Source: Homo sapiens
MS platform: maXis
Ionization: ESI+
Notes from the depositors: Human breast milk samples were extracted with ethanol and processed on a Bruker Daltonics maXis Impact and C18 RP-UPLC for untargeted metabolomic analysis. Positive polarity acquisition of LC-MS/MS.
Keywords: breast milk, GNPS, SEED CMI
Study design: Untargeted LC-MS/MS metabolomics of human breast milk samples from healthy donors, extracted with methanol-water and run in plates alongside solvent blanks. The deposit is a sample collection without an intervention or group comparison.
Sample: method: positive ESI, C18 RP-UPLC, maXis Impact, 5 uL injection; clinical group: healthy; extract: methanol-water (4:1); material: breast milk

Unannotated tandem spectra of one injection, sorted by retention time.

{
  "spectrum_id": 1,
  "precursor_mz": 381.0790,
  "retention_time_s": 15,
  "mzs": [381.0797,187.0391],
  "intensities": [100,4]
}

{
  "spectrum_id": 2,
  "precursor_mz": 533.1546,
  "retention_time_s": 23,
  "mzs": [362.0953,272.0645,353.0906,191.0384,200.0441,281.0688,263.0589,182.0319,321.0476,344.0840],
  "intensities": [100,46,45,28,28,27,20,17,16,16]
}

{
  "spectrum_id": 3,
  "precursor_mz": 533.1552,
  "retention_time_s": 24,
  "mzs": [362.0970,272.0640,353.0911,191.0383,263.0588,281.0699,200.0432,182.0334,321.0484,344.0850],
  "intensities": [100,50,38,31,28,26,24,21,15,13]
}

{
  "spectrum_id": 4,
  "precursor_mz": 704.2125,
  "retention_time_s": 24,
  "mzs": [365.1048,362.0960,163.0592,366.1084,325.1116,145.0493,353.0906],
  "intensities": [100,31,13,7,6,5,5]
}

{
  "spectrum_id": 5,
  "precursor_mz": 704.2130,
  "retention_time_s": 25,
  "mzs": [365.1046,362.0964,163.0592,366.1089,145.0491,325.1130,353.0909,272.0648],
  "intensities": [100,30,15,8,6,5,5,4]
}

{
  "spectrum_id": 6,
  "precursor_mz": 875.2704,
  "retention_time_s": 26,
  "mzs": [362.0965,533.1530,363.0979,353.0905,533.6548],
  "intensities": [100,14,10,6,5]
}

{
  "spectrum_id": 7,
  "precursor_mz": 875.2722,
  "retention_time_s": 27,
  "mzs": [362.0963,533.1537,363.0966,533.6568,353.0929],
  "intensities": [100,11,8,4,4]
}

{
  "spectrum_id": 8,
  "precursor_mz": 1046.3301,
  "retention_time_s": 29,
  "mzs": [362.0963,533.1553,533.6548,365.1047,363.0994,325.1127,163.0608,534.1565],
  "intensities": [100,40,17,9,6,5,4,4]
}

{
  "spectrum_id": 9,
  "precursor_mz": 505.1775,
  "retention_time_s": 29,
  "mzs": [120.0806,166.0854,163.0589,145.0484,103.0559,104.0664,140.0218,224.9926,362.1003,149.0586],
  "intensities": [100,79,11,7,5,4,4,4,4,3]
}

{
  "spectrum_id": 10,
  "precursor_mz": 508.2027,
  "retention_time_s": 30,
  "mzs": [120.0805,166.0860,365.1041,121.0829,149.0616,167.0869,131.0499,163.0587],
  "intensities": [100,76,15,12,9,5,5,3]
}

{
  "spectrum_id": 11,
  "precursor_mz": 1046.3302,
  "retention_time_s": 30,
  "mzs": [362.0964,533.1536,533.6552,365.1056,363.1007,534.1584,325.1156,163.0596,343.1236],
  "intensities": [100,44,19,13,10,8,7,6,3]
}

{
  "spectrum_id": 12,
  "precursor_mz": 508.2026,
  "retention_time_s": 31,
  "mzs": [120.0801,166.0862,365.1035,121.0848,149.0573,167.0911,103.0546,131.0490,145.0516,163.0627],
  "intensities": [100,76,19,10,8,6,5,4,4,4]
}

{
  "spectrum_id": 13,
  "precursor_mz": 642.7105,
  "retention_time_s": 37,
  "mzs": [362.0967,353.0933,363.0990,272.0677,321.0476,191.0399,365.0998,282.0695,263.0597,281.0693],
  "intensities": [100,28,12,11,9,8,6,6,5,5]
}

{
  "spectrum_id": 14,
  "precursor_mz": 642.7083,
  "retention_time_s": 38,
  "mzs": [362.0951,353.0904,281.0688,191.0399,363.0939,272.0691,365.1028,263.0617,283.0603,397.0873],
  "intensities": [100,18,14,14,9,8,7,7,5,5]
}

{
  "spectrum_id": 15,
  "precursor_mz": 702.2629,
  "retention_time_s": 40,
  "mzs": [362.0965,163.0603,365.1037,325.1138,353.0871,145.0490,272.0630,363.0963,343.1227,281.0671],
  "intensities": [100,37,35,20,19,14,12,7,7,6]
}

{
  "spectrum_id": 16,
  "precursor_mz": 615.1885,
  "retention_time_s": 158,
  "mzs": [337.1021,301.0768,338.1091,432.0031,340.8846,416.9187,425.0178,471.0070,356.0293,503.0424],
  "intensities": [100,29,19,12,10,9,9,9,9,8]
}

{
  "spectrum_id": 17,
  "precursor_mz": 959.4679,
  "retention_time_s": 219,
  "mzs": [286.1757,211.1418,183.1501,287.1770,858.8959,385.2433,680.8379,858.6407,715.6560,858.3959],
  "intensities": [100,32,18,16,7,6,6,5,5,5]
}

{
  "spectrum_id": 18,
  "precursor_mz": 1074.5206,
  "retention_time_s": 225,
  "mzs": [286.1741,211.1394,183.1465,287.1837,385.2489,896.0448,244.0911,845.3821,978.8144,161.0889],
  "intensities": [100,19,17,13,12,12,12,9,8,8]
}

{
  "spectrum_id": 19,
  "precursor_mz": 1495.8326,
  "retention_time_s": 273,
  "mzs": [321.1792,293.1841,263.1760,531.3143,291.1686,303.1694,1441.5680,1441.3125,1441.8093,501.3084],
  "intensities": [100,82,56,39,34,31,28,26,25,23]
}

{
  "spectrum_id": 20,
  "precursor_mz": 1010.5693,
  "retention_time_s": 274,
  "mzs": [325.1870,197.1275,396.2249,509.3072,426.2356,280.1656,729.4047,298.1765,169.1333,622.3973],
  "intensities": [100,100,98,88,87,87,72,67,62,59]
}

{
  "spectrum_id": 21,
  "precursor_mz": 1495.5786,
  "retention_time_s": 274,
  "mzs": [293.1860,321.1822,291.1695,1441.5540,531.3207,263.1773,303.1668,862.4760,501.3016,552.3128],
  "intensities": [100,89,79,42,37,30,30,29,27,26]
}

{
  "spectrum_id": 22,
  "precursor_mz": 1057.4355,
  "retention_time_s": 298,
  "mzs": [226.1180,183.1498,436.2499,862.4824,323.1681,624.3707,354.1735,198.1221,470.2404,598.3110],
  "intensities": [100,38,30,27,27,27,23,22,21,20]
}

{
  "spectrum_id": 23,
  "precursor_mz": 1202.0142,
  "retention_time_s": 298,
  "mzs": [226.1179,436.2520,687.3781,211.1449,687.8766,183.1479,244.1638,511.2862,323.1725,198.1250],
  "intensities": [100,66,59,46,42,38,32,31,30,28]
}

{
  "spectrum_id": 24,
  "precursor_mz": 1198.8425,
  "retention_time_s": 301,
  "mzs": [226.1183,183.1487,436.2572,211.1441,687.3787,323.1707,511.2849,687.8802,327.1638,598.3022],
  "intensities": [100,36,36,33,31,29,26,24,23,20]
}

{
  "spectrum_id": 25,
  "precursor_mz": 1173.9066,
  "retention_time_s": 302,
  "mzs": [226.1177,86.0988,183.1491,624.3771,436.2519,211.1437,598.2979,323.1711,511.2840,324.1694],
  "intensities": [100,53,42,39,38,32,30,29,26,24]
}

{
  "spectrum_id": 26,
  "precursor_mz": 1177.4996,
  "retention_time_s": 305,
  "mzs": [226.1174,341.1779,436.2540,183.1490,211.1434,136.0767,323.1697,511.2844,470.2449,342.1852],
  "intensities": [100,34,31,27,26,19,18,17,16,16]
}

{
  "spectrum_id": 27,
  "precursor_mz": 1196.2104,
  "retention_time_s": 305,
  "mzs": [226.1171,436.2486,598.3046,183.1483,511.2874,211.1436,1143.6509,862.4735,323.1698,309.1558],
  "intensities": [100,44,41,41,39,32,30,29,29,28]
}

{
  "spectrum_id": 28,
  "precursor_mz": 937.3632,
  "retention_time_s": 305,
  "mzs": [226.1179,211.1430,183.1476,511.2840,436.2522,129.1005,110.0725,323.1701,624.3647,453.2476],
  "intensities": [100,66,60,29,29,29,27,26,25,24]
}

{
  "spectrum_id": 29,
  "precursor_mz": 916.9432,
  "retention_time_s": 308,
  "mzs": [226.1174,183.1494,211.1431,323.1702,354.1756,198.1228,640.3757,624.3688,169.1331,339.2024],
  "intensities": [100,45,44,34,28,27,26,25,22,19]
}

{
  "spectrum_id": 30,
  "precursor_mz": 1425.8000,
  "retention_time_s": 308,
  "mzs": [226.1178,436.2538,624.3683,211.1413,511.2881,183.1475,640.3890,598.3029,437.2481,1354.4468],
  "intensities": [100,80,39,34,28,25,23,23,21,20]
}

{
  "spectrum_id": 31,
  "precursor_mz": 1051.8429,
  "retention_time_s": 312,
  "mzs": [226.1178,183.1497,436.2540,203.1208,211.1419,323.1688,155.1152,572.3320,198.1236,598.3002],
  "intensities": [100,63,42,37,34,29,28,23,22,20]
}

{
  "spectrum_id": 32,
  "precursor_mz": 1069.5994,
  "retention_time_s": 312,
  "mzs": [226.1169,183.1478,211.1427,436.2547,323.1695,511.2838,354.1761,327.1670,1059.6124,624.3704],
  "intensities": [100,50,41,32,30,27,25,24,23,20]
}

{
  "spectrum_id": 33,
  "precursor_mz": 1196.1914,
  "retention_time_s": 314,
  "mzs": [226.1182,436.2568,268.1313,183.1473,286.1403,399.2267,511.2854,211.1434,624.3691,371.2311],
  "intensities": [100,48,46,45,45,39,39,36,33,33]
}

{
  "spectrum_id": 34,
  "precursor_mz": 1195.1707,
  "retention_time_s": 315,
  "mzs": [226.1169,183.1503,211.1444,286.1390,399.2214,381.2090,436.2571,268.1272,598.2990,624.3690],
  "intensities": [100,57,53,50,50,48,46,46,45,42]
}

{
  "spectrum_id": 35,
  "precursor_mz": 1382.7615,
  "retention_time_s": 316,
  "mzs": [1363.7311,1364.7328,268.1665,578.2986,367.2315,1284.6962,226.1183,244.1652,183.1485,566.3345],
  "intensities": [100,85,74,64,61,60,59,54,50,49]
}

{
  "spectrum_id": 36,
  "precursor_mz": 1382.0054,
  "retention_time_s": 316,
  "mzs": [1363.7255,1364.7263,226.1166,268.1652,1167.6095,566.3311,736.3581,410.2361,578.2969,473.2438],
  "intensities": [100,74,54,52,48,45,44,43,43,39]
}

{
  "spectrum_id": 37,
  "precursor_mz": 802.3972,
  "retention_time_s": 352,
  "mzs": [337.2737,220.0368,338.2757,250.0491,268.0565,556.3063,557.3041,430.1113,586.3070,152.0720],
  "intensities": [100,32,25,14,9,8,6,5,4,4]
}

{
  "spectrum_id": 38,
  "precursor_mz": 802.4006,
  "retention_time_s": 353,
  "mzs": [337.2732,220.0372,338.2767,556.3002,152.0720,586.3102,466.1308,268.0551,604.3222,188.0926],
  "intensities": [100,33,21,9,6,4,4,4,3,3]
}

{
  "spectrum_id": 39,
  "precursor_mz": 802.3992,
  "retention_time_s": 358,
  "mzs": [337.2735,556.3033,338.2750,557.3052,538.2902,152.0695,586.3139,140.0704,220.0361,802.4015],
  "intensities": [100,84,27,23,20,20,18,13,10,8]
}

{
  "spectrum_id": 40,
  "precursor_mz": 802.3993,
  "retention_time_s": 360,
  "mzs": [337.2732,556.3038,557.3056,538.2934,338.2787,220.0363,152.0712,586.3118,188.0911,604.3260],
  "intensities": [100,79,27,22,21,13,12,12,10,8]
}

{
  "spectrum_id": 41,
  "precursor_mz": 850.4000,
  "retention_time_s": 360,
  "mzs": [604.3060,385.2748,586.2902,605.3073,220.0381,386.2759,152.0679,670.3246,652.3233,526.2881],
  "intensities": [100,73,43,36,28,26,23,18,17,16]
}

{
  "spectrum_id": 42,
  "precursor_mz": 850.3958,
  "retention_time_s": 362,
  "mzs": [385.2750,604.3007,605.3085,850.4030,848.3807,586.2953,134.0568,634.3222,122.0591,652.3227],
  "intensities": [100,66,28,22,17,17,14,13,13,12]
}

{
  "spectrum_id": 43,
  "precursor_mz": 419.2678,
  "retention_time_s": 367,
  "mzs": [265.1324,247.1211,229.1104,211.1005,266.1350,283.1417,248.1273],
  "intensities": [100,56,16,14,11,11,6]
}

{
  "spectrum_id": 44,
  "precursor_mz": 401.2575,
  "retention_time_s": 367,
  "mzs": [265.1322,247.1217,229.1091,211.1012,283.1409,266.1355,248.1229,249.1541],
  "intensities": [100,62,19,10,7,6,6,4]
}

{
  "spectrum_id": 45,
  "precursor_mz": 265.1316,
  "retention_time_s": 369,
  "mzs": [265.1320,247.1226,211.1013,229.1118,248.1214,247.0069,230.1092,231.0984,98.0334,167.0206],
  "intensities": [100,65,21,16,8,2,2,2,2,2]
}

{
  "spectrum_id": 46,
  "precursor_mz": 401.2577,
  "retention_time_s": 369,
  "mzs": [265.1325,247.1206,229.1111,211.1007,266.1339,283.1420,249.1517,248.1231,267.1324,284.1464],
  "intensities": [100,66,22,17,10,9,6,6,5,3]
}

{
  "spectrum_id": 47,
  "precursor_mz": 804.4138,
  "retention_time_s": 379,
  "mzs": [339.2871,558.3203,559.3188,588.3239,540.3073,340.2927,152.0683,606.3340,220.0424,294.0738],
  "intensities": [100,95,29,27,26,25,20,12,12,10]
}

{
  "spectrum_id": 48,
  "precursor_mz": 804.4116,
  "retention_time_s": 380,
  "mzs": [339.2877,558.3177,340.2947,559.3248,540.3133,152.0717,804.4165,188.0937,541.3144,570.3113],
  "intensities": [100,61,32,22,19,14,10,10,9,8]
}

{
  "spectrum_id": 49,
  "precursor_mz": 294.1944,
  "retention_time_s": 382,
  "mzs": [275.1507,167.0223,130.9999,149.0106,257.1405,223.0480,276.1510,112.0264,239.1303,137.0644],
  "intensities": [100,72,60,41,37,32,19,17,15,10]
}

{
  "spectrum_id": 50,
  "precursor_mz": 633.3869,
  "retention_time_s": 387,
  "mzs": [275.1521,359.1738,293.1631,331.1785,377.1837,313.1680,257.1425,276.1538,239.1306,349.1899],
  "intensities": [100,49,46,41,34,22,21,20,19,17]
}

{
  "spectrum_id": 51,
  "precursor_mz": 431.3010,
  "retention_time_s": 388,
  "mzs": [223.0487,275.1513,349.1871,331.1781,167.0219,293.1620,131.0010,149.0110,294.1928,203.1105],
  "intensities": [100,95,71,64,50,37,35,35,26,23]
}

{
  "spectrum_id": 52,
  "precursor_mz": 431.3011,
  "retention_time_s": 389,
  "mzs": [223.0483,275.1518,331.1779,349.1888,167.0217,203.1113,131.0008,293.1620,257.1409,149.0114],
  "intensities": [100,86,74,62,55,53,41,35,31,29]
}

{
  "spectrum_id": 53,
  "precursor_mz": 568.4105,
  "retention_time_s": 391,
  "mzs": [297.2024,294.1944,203.1105,294.6966,349.1896,223.0477,331.1770,275.1512,298.2070,167.0223],
  "intensities": [100,33,19,11,11,9,8,6,4,3]
}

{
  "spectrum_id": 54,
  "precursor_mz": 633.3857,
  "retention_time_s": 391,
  "mzs": [275.1518,293.1647,359.1743,331.1771,377.1848,257.1429,276.1560,378.1862,313.1707,360.1715],
  "intensities": [100,45,43,28,25,20,19,12,11,10]
}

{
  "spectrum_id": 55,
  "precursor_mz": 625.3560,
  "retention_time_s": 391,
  "mzs": [622.0276,275.1522,623.0320,293.1642,331.1766,540.0060,313.1665,349.1895,257.1404,513.3424],
  "intensities": [100,47,30,25,23,15,14,12,11,11]
}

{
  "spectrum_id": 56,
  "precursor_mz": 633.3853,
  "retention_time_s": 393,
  "mzs": [275.1529,293.1626,359.1720,331.1788,377.1823,257.1436,239.1339,313.1656,349.1880,276.1552],
  "intensities": [100,64,50,47,39,28,22,21,19,17]
}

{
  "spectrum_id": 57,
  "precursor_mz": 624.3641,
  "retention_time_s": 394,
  "mzs": [622.0287,275.1533,540.0087,331.1794,293.1638,477.9890,349.1895,313.1669,513.3448,393.9691],
  "intensities": [100,17,11,9,7,5,5,4,4,4]
}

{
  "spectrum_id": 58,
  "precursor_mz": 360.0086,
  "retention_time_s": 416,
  "mzs": [275.1527,293.1647,257.1413,239.1270,276.1540,149.0301,341.1494,149.9778,240.1355,109.1029],
  "intensities": [100,43,26,22,9,5,5,4,4,4]
}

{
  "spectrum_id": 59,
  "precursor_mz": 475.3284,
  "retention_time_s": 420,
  "mzs": [275.1516,293.1611,257.1407,276.1566,239.1304,294.1626,311.1730,258.1437],
  "intensities": [100,49,27,12,10,5,4,3]
}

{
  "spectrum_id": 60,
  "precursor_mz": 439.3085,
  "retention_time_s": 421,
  "mzs": [275.1527,293.1630,257.1407,239.1294,276.1572,311.1736,294.1663,240.1347,201.1882],
  "intensities": [100,47,34,16,11,7,6,5,4]
}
